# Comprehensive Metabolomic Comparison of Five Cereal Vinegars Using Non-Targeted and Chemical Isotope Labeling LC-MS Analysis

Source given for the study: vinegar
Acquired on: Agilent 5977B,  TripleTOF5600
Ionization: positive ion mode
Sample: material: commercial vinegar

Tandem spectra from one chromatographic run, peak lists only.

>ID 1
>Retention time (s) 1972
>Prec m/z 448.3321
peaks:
85.1005(3), 138.9971(18), 149.0269(29), 185.0836(4), 211.2094(18)
285.2393(31), 413.2895(100)

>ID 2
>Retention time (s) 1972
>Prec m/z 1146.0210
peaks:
155.0671(62), 156.0764(21), 241.1056(100)

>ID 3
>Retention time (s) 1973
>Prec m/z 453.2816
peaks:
57.0697(7), 453.2874(100)

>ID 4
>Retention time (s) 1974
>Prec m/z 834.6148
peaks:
89.0556(2), 89.0656(1), 133.0874(8), 177.1038(2), 177.1216(2)
221.1288(1), 281.0288(1), 431.0811(1), 635.3461(5), 635.3750(8)
635.3964(15), 817.5782(10), 834.6198(100)

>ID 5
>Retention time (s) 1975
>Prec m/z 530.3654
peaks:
133.0840(30), 359.2142(100)

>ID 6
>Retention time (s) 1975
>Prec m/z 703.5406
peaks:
89.0629(2), 133.0864(7), 177.1034(1), 221.1393(3), 266.1722(1)
503.3011(13), 503.3200(5), 504.2838(7), 504.3157(15), 703.5372(100)

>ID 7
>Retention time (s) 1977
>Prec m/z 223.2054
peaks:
65.0397(2), 71.0327(1), 73.0492(8), 75.0291(3), 104.9878(1)
115.0002(4), 116.9837(1), 117.0192(2), 118.9966(10), 132.9210(2)
133.0134(10), 145.0558(2), 148.9587(2), 149.0242(6), 160.9512(7)
162.9351(2), 162.9702(15), 164.9870(10), 174.9721(2), 175.9786(7)
178.9664(3), 178.9961(2), 188.9782(3), 188.9938(1), 189.0212(5)
190.9997(100), 207.0327(96), 209.0083(4)

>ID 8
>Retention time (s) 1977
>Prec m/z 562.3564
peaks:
115.0381(3), 203.0931(8), 211.2031(17), 220.1080(17), 285.2393(29)
303.2599(30), 317.1123(21), 399.2632(23), 399.2861(6), 413.2829(100)
562.3519(27)

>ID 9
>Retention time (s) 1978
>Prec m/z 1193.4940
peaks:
195.0618(3), 367.1345(2), 969.3774(4), 1193.4894(100)

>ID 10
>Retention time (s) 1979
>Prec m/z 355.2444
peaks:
65.0393(6), 73.0483(35), 165.0573(15), 165.0692(42), 167.8589(10)
168.8679(10), 184.8898(16), 201.0430(23), 222.9375(24), 229.0389(54)
242.1131(6), 250.1688(13), 250.9593(38), 250.9744(100), 252.9410(6)
254.8698(70), 255.1295(6), 266.9925(80), 267.0093(23), 268.9761(20)
272.8833(13), 355.2425(62)

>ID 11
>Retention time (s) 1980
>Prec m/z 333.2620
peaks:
91.0529(87), 91.0571(77), 131.8675(18), 139.1145(19), 179.0003(65)
241.1029(100)

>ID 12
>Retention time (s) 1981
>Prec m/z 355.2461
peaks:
73.0483(22), 152.0615(15), 165.0676(52), 168.8667(16), 200.8568(22)
206.9852(35), 250.9730(63), 254.8748(15), 258.8680(20), 266.9969(100)
272.8866(15), 285.0225(5)

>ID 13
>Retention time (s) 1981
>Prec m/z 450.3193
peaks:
360.3181(70), 360.3455(14), 404.3046(5), 404.3237(14), 450.3132(100)

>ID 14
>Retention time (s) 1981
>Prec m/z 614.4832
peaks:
89.0610(13), 133.0862(21), 175.0916(1), 177.1129(13), 221.1396(2)
225.0749(1), 239.1564(1), 265.1635(3), 265.1785(1), 283.0508(1)
283.1786(1), 309.1943(3), 327.1975(2), 353.2098(2), 356.0879(1)
357.0819(2), 358.0700(1), 359.0677(3), 371.2255(4), 415.2541(80)
419.0145(2), 597.4541(5), 597.4809(5), 614.4795(100)

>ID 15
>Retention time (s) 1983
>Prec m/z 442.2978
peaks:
73.0293(5), 257.2621(18), 271.1513(9), 442.2961(100)

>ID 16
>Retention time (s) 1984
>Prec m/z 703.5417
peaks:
133.0826(5), 134.0864(4), 176.0977(5), 177.1091(7), 178.1119(1)
221.1310(4), 309.1891(6), 503.2950(4), 503.3156(2), 504.2900(21)
686.5082(9), 703.5315(100)

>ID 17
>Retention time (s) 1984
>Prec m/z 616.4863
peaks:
89.0607(22), 89.0669(16), 133.0881(40), 177.1161(15), 179.1257(31)
415.2459(12), 416.2429(24), 417.2436(65), 417.2670(100)

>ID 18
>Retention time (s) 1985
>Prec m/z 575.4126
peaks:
575.0635(14), 575.3259(3), 575.3495(3), 575.4041(100), 575.4315(36)

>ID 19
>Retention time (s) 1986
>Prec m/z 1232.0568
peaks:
155.0701(26), 241.1059(20), 413.1750(9), 431.1858(22), 1232.0657(100)

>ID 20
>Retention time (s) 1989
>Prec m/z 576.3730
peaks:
101.0602(7), 185.0894(2), 203.0932(22), 285.2538(3), 331.1328(9)
413.2729(14), 413.2967(100)

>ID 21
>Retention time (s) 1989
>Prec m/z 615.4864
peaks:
89.0606(6), 133.0826(7), 133.0935(3), 134.0874(3), 177.1111(2)
221.1490(9), 372.2213(1), 415.2597(19), 416.2559(22), 416.2842(8)
598.4401(5), 615.4811(100)

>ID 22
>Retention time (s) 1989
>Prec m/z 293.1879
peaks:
91.0559(100), 149.0225(98)

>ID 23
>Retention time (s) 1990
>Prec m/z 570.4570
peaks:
89.0600(17), 131.0702(2), 133.0857(24), 175.1030(1), 177.1116(22)
221.1345(5), 283.1737(3), 327.1975(3), 371.2285(100), 553.4081(7)
553.4442(1), 570.4500(72)

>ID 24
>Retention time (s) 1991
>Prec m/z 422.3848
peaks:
127.1127(45), 149.0222(100), 195.1262(34), 381.0867(12)

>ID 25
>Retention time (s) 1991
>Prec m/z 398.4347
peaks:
149.0232(100), 240.1057(13), 252.0696(26)

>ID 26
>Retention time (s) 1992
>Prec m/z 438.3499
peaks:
85.1005(4), 89.0598(36), 133.0859(34), 177.1147(11), 195.1231(5)
239.1493(100), 421.3347(13), 421.3564(4)

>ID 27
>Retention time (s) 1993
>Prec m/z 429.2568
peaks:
189.0152(2), 301.1455(7), 317.1375(9), 321.3029(5), 338.3402(5)
338.3537(11), 429.2545(100)

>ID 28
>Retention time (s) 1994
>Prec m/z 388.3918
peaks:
71.0893(1), 73.0481(26), 83.0534(2), 91.0586(1), 101.0618(3)
111.0450(2), 129.0536(6), 147.0656(3), 149.0413(2), 192.9860(2)
203.0007(2), 207.0005(2), 207.0317(2), 222.9342(5), 248.9863(16)
250.9660(37), 265.0210(14), 266.9995(100), 268.9652(6), 281.0522(15)
285.0033(4), 296.3312(6), 353.9500(3), 355.0688(87), 371.0957(11)
371.1234(1), 371.3123(3), 388.3881(12)

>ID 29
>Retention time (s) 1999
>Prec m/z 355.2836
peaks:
51.9408(5), 65.0409(3), 73.0492(35), 151.8644(13), 152.0623(17)
165.0706(45), 184.8713(19), 200.8586(24), 250.9692(100), 254.8604(11)
254.8729(62), 261.0623(6), 265.0611(17), 266.9982(81)

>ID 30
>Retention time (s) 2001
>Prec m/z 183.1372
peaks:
51.0263(9), 51.9389(6), 51.9449(9), 52.9491(9), 52.9594(3)
55.9394(39), 56.9447(62), 62.9648(10), 67.9361(47), 68.9390(10)
77.0403(72), 78.0328(7), 80.9726(64), 83.9289(4), 84.9430(4)
96.9397(78), 97.9716(50), 98.9845(100), 105.0350(42), 115.0518(65)
137.9600(14), 141.1056(14), 141.9308(10)
